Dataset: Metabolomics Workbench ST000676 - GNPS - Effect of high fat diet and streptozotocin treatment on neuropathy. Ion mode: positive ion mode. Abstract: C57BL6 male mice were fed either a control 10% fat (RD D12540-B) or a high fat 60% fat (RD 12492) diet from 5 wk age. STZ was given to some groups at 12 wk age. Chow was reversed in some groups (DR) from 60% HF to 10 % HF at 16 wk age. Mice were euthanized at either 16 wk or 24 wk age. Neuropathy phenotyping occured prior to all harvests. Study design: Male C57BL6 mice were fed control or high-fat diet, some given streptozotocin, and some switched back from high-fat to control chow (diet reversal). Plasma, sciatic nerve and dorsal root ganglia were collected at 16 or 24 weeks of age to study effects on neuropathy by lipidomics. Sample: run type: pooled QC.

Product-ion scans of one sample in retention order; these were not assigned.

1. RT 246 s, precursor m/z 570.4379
# M/Z	Rel. Int.
119.0865	46
133.0663	68
133.0832	13
177.0897	372
371.2138	134
459.0221	17
493.4077	26
505.1191	35
510.2329	35
512.2371	35
535.4451	27
553.3881	64
553.4495	27
570.4413	999

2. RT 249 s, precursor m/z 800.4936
# M/Z	Rel. Int.
59.0626	17
149.0207	44
150.0266	10
151.0235	7
167.0286	10
168.0348	8
279.1618	33
280.1572	8
281.1699	8
391.2816	102
391.3228	6
392.2885	174
393.2631	8
393.2947	83
393.3112	21
409.2492	20
409.3187	21
410.3301	19
413.2645	19
413.2839	6
414.2654	31
740.3202	16
800.4965	999

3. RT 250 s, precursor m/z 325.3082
# M/Z	Rel. Int.
69.0723	999
86.0957	133
88.1168	225
107.0893	99
149.0221	176
150.0257	441
220.9688	71
280.1642	120

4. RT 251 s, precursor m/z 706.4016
# M/Z	Rel. Int.
88.1133	35
184.0680	32
184.0886	46
706.3967	999

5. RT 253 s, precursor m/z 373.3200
# M/Z	Rel. Int.
170.0899	99
271.9450	999
356.1196	572

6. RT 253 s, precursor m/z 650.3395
# M/Z	Rel. Int.
547.2397	35
577.2385	197
603.3100	146
633.3110	999
650.3315	282

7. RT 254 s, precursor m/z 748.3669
# M/Z	Rel. Int.
164.1166	55
184.0753	42
203.1426	14
219.1746	466
220.1775	511
221.1818	212
222.1848	58
341.1024	24
358.2764	31
358.3164	37
413.2520	13
413.2737	65
414.2809	55
478.2297	21
542.2258	75
618.3520	40
619.3191	32
674.3995	76
675.4236	14
730.4950	26
731.4682	214
731.4985	85
746.0799	18
748.3731	999

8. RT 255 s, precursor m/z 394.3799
# M/Z	Rel. Int.
58.0771	47
59.0651	228
71.0909	39
89.0534	74
113.1309	99
116.1494	157
133.0964	54
149.0210	605
150.0264	999
151.0288	926
152.0287	403
167.0349	60
168.0309	289
169.0375	101
195.1209	152
281.1626	113
282.1695	236
359.3352	89
376.2938	121
377.2952	30
377.3262	525
377.3462	151
394.3787	521

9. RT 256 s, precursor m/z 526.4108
# M/Z	Rel. Int.
59.0607	17
133.0654	57
169.0861	10
177.0905	457
256.2532	16
256.2711	28
327.1856	168
459.3831	18
508.4214	17
508.4675	11
509.3702	17
509.3941	29
526.4135	999

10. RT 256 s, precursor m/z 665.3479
# M/Z	Rel. Int.
88.1162	7
119.0857	116
129.0568	18
131.0792	11
133.0633	87
195.1120	10
235.1434	29
237.1632	225
249.1294	13
251.1522	10
279.1237	69
291.1281	8
307.1197	46
387.3323	7
397.1904	20
411.1805	80
413.1978	22
413.2183	7
427.1911	12
429.1861	45
429.2017	7
441.1703	26
441.1947	49
531.2824	24
545.2363	7
545.2552	31
605.3091	11
665.3458	999

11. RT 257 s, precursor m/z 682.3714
# M/Z	Rel. Int.
88.1144	55
119.0820	49
133.0671	56
235.1490	30
237.1616	69
279.1273	26
307.1186	77
411.1777	40
429.1854	21
441.1884	25
531.2720	104
545.2533	56
622.3036	34
641.2755	999
665.3458	557
665.4503	35

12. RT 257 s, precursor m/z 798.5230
# M/Z	Rel. Int.
113.1280	24
149.0237	167
167.0310	41
184.0742	30
279.1528	49
391.2842	999
408.3062	25

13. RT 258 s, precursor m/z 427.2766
# M/Z	Rel. Int.
59.0609	192
81.0712	66
102.1311	135
105.0307	112
149.0196	59
180.1090	98
185.1147	133
275.2163	364
319.2957	174
326.3340	264
326.3569	308
383.1798	381
409.3492	579
409.3785	345
410.2596	333
410.2781	308
410.2938	86
410.4036	999

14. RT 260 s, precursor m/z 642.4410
# M/Z	Rel. Int.
113.1332	35
119.0844	148
135.0788	57
149.0208	40
211.2047	110
211.2158	60
251.1243	39
252.1161	39
252.1602	104
313.1527	44
357.2653	368
369.2070	31
369.2285	213
413.2545	67
453.3569	205
467.3724	226
473.3279	187
473.3525	53
491.3396	704
491.3632	32
491.3705	45
582.3519	40
607.5341	182
625.4105	999
625.4496	92
625.4789	97
625.5217	102
642.4471	748

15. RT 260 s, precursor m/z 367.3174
# M/Z	Rel. Int.
88.1130	513
89.1153	165
151.1509	11
322.2956	24
322.3137	47
349.3338	22
367.3194	999

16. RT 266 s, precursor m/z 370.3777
# M/Z	Rel. Int.
59.0632	813
74.0990	27
86.0941	44
88.1164	80
97.0631	63
133.0980	55
173.1295	63
212.2456	46
293.2817	27
312.3264	240
312.3358	484
317.0876	114
325.3330	144
335.2857	29
353.3067	60
353.3435	999
370.3769	593

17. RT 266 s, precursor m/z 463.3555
# M/Z	Rel. Int.
59.0619	113
73.0779	58
88.1142	20
109.0991	5
164.9845	27
221.1850	23
278.1193	9
278.1404	9
301.1396	64
313.2497	56
321.1926	19
326.0346	19
334.1882	24
350.3429	29
381.3102	20
390.2506	41
403.2233	11
403.3608	42
422.3306	22
428.2536	193
445.3628	97
445.4030	33
446.0914	33
446.1212	133
446.4134	33
463.3596	999

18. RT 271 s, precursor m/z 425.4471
# M/Z	Rel. Int.
88.0744	66
88.1118	999
425.4493	518

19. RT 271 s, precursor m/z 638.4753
# M/Z	Rel. Int.
301.1402	980
360.3226	46
377.0931	48
534.2751	25
621.3105	999
638.4758	236

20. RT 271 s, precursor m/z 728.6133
# M/Z	Rel. Int.
149.0237	230
167.0326	70
279.1605	83
391.2854	999

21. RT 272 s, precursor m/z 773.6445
# M/Z	Rel. Int.
184.0712	52
376.2959	108
436.3101	784
773.6409	999

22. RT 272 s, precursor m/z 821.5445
# M/Z	Rel. Int.
219.1742	145
350.1693	365
512.2701	18
568.3378	332
786.5029	832
804.4929	19
804.5288	72
821.5397	999

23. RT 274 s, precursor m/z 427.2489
# M/Z	Rel. Int.
164.9834	107
179.0009	150
180.9782	19
194.9935	14
247.0642	105
261.0721	18
263.0651	14
301.1400	27
329.1397	24
383.1745	13
410.4164	35
427.2531	999

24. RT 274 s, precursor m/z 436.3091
# M/Z	Rel. Int.
71.0864	19
149.0231	119
167.0334	15
275.1625	17
279.1589	31
293.1654	16
374.2753	70
376.2908	335
391.2801	100
418.1873	17
419.1631	694
419.3152	143
419.3831	39
436.3121	999

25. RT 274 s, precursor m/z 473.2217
# M/Z	Rel. Int.
147.0197	119
147.1170	40
165.0302	48
210.9906	39
229.0015	50
305.0345	56
361.0960	128
361.1932	30
417.1589	999
473.2214	474

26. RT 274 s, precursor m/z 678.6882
# M/Z	Rel. Int.
59.0629	74
60.0714	22
74.1038	17
81.0724	26
133.0914	66
149.1333	59
291.2428	82
304.3043	17
305.3208	101
306.3130	34
322.3143	172
323.3257	104
338.3395	265
339.3451	755
340.3268	89
340.3509	811
340.3810	18
341.0924	204
341.3560	489
605.2928	142
605.3216	268
661.4407	173
661.4747	148
678.6819	999

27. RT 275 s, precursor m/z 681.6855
# M/Z	Rel. Int.
344.3503	741
552.3279	64
608.3839	27
621.3122	999
664.4570	76
664.4807	44
681.6864	254

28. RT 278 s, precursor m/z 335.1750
# M/Z	Rel. Int.
57.0717	99
128.9533	87
149.0277	563
159.0756	97
205.0458	385
213.1597	280
215.1487	282
223.0446	172
223.0614	344
243.1808	419
255.1756	184
256.9554	62
271.2090	999
279.1177	866
283.1444	194

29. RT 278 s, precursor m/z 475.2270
# M/Z	Rel. Int.
147.0213	57
148.0241	35
159.0228	21
165.0293	36
279.1109	21
306.0386	36
335.1881	29
362.1076	68
362.1976	43
363.1001	113
363.2012	55
389.1528	31
417.1646	47
418.1644	241
418.2584	47
419.1638	999
419.2522	31
475.2290	777

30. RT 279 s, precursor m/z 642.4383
# M/Z	Rel. Int.
119.0843	119
239.2427	22
357.2677	29
385.2924	79
456.1310	33
487.3371	37
491.3393	21
505.3513	142
511.1878	28
512.1887	59
512.2144	27
513.1927	70
513.2170	29
568.2505	33
569.2625	100
624.3180	77
625.3218	999
625.4100	538
642.4416	370

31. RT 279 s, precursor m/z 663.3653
# M/Z	Rel. Int.
223.0468	47
279.1185	140
335.1769	115
453.1192	134
454.1195	67
509.1799	260
510.1836	95
510.1991	71
565.2449	274
565.2762	75
566.2565	25
607.4069	77
621.3097	999
621.3467	26
622.3160	953
643.2602	80
643.2836	53
643.3047	106
663.3557	838

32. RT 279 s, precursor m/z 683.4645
# M/Z	Rel. Int.
279.1143	21
336.1849	25
455.1259	34
509.1818	22
510.1887	102
511.1919	156
566.2523	61
567.2545	129
621.3046	23
621.3354	22
622.3114	157
623.3152	999

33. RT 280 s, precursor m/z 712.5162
# M/Z	Rel. Int.
88.1113	704
89.1134	72
89.1203	288
90.1219	109
621.3054	999
621.3250	571
624.3109	286
643.3051	194
644.3019	533
694.3616	805
694.4042	201

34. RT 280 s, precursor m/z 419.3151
# M/Z	Rel. Int.
57.0718	61
71.0869	141
85.1019	101
127.1479	139
149.0233	659
167.0328	53
275.1631	136
293.1769	125
419.3182	999

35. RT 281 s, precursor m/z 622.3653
# M/Z	Rel. Int.
213.1630	20
215.1424	49
216.1448	37
223.0513	171
224.0549	88
241.0606	22
242.1972	21
271.2057	90
272.2085	118
279.1138	147
280.1174	125
335.1768	139
336.1801	174
397.0585	47
398.0643	47
433.1540	49
434.1566	63
453.1229	164
454.1270	272
509.1850	404
510.1884	999
565.2480	170
566.2512	774
620.3276	47

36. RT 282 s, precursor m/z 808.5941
# M/Z	Rel. Int.
184.0735	69
188.1262	24
307.2445	27
325.2574	41
335.2354	54
353.2468	153
371.2630	248
389.2691	207
515.2861	23
533.3195	37
605.5457	48
621.3118	38
623.4954	41
629.5172	87
638.3433	18
643.2937	15
643.3039	15
644.2851	70
644.3432	18
667.5313	33
773.5505	338
790.5479	29
791.2337	20
791.2772	78
791.3043	34
791.4976	23
791.5665	93
808.5851	999

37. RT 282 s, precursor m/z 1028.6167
# M/Z	Rel. Int.
391.2851	26
509.1844	38
565.2504	79
621.3097	999
638.3374	461
1028.6210	209

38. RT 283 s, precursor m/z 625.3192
# M/Z	Rel. Int.
57.0760	7
223.0465	13
224.0531	13
225.0577	32
226.0628	13
272.1978	25
273.1913	7
279.1018	7
280.1192	15
337.1829	21
338.1842	19
338.2076	8
339.1973	8
437.1859	27
456.1269	73
457.1296	19
509.1785	16
511.1921	41
512.1912	98
512.2289	7
513.1940	113
565.2126	7
565.2386	68
565.2649	45
568.2598	47
569.2410	13
569.2692	111
625.3221	999

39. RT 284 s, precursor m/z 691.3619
# M/Z	Rel. Int.
71.0606	146
184.0731	44
413.2792	11
689.1875	14
691.3690	999

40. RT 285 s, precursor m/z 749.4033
# M/Z	Rel. Int.
87.0553	86
128.0954	14
128.1246	51
129.1021	435
184.0800	29
621.3072	60
622.3332	15
643.2981	153
708.2466	60
749.4030	999

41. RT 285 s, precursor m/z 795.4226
# M/Z	Rel. Int.
175.1180	999
337.2769	172
361.2718	109
610.3292	60
623.5289	33
644.3089	22
735.2538	164
795.4333	451

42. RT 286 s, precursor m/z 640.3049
# M/Z	Rel. Int.
223.0514	21
280.1171	23
336.1804	32
337.1833	23
454.1267	39
455.1294	44
509.1853	24
510.1901	123
511.1928	206
566.2517	69
567.2551	211
622.3154	96
623.3176	999

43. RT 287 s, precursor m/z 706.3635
# M/Z	Rel. Int.
86.0726	999
86.0942	121
184.0731	500
223.0658	80
269.0038	79
283.0485	99
297.0694	83
343.0135	129
357.0676	116
358.0688	121
373.0995	232
374.0931	72
431.0952	155
432.0870	189
433.0966	89
447.1226	203
447.1394	79
448.1261	113
449.1162	125
496.3450	71
621.3250	346
622.3087	227
623.3036	107
645.2891	149
646.2994	394
671.1786	138
671.1932	111
689.4933	126

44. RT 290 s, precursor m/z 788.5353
# M/Z	Rel. Int.
167.1508	25
168.1094	36
168.1445	54
184.0738	205
335.2662	42
337.2743	999
339.2804	87
339.2979	30
599.4882	48
603.5342	481
608.5579	28
621.2969	24
626.5447	73
638.3337	33
643.3071	130
644.2940	58
685.2518	26
728.4824	103
728.5092	182
744.3418	27
753.4644	36
753.5060	74
770.4835	27
770.5716	63
771.4927	65
771.5167	194
771.5471	199
788.5344	716

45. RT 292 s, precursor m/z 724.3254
# M/Z	Rel. Int.
102.1281	49
103.0883	11
103.1325	13
104.0710	7
223.0519	8
241.0696	6
254.0956	6
271.0633	5
279.1126	11
288.0843	7
297.1201	9
316.0814	6
335.1682	6
344.1422	9
353.1812	11
567.2567	8
621.3121	15
622.3202	40
623.2863	9
623.3152	57
667.1921	10
683.2262	179
722.0369	7
722.1158	8
724.3150	999

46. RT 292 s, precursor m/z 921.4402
# M/Z	Rel. Int.
301.1410	179
643.2897	999
921.4417	736

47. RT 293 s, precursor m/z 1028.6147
# M/Z	Rel. Int.
391.2863	68
509.1802	39
565.2483	74
621.3105	999
638.3359	457
1028.6143	244

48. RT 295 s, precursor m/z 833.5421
# M/Z	Rel. Int.
213.1684	17
219.1736	131
268.0521	12
324.1188	22
361.2693	11
380.1885	34
414.2638	14
430.1685	7
442.3006	12
486.2144	10
542.2816	46
552.3474	10
598.3184	8
598.3474	91
647.4987	22
647.5280	13
648.3337	7
648.5029	340
704.3920	22
704.4059	11
760.4250	8
760.4570	62
816.5183	352
833.5370	999

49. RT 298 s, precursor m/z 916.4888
# M/Z	Rel. Int.
279.1609	26
335.1841	26
509.1895	52
565.2512	99
621.3085	999
638.3384	463
916.4943	158

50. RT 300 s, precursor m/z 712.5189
# M/Z	Rel. Int.
59.0663	14
88.1133	69
414.2769	21
644.2998	7
694.3735	7
695.4693	14
712.5156	999

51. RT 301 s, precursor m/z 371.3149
# M/Z	Rel. Int.
59.0632	608
59.0767	146
71.0883	144
101.0566	267
111.0444	359
129.0530	769
147.0596	322
195.0552	40
214.1471	42
241.1832	368
259.1905	488
267.0003	46
268.9701	233
268.9944	140
354.3408	214
354.3736	999
355.2186	161
371.3196	794
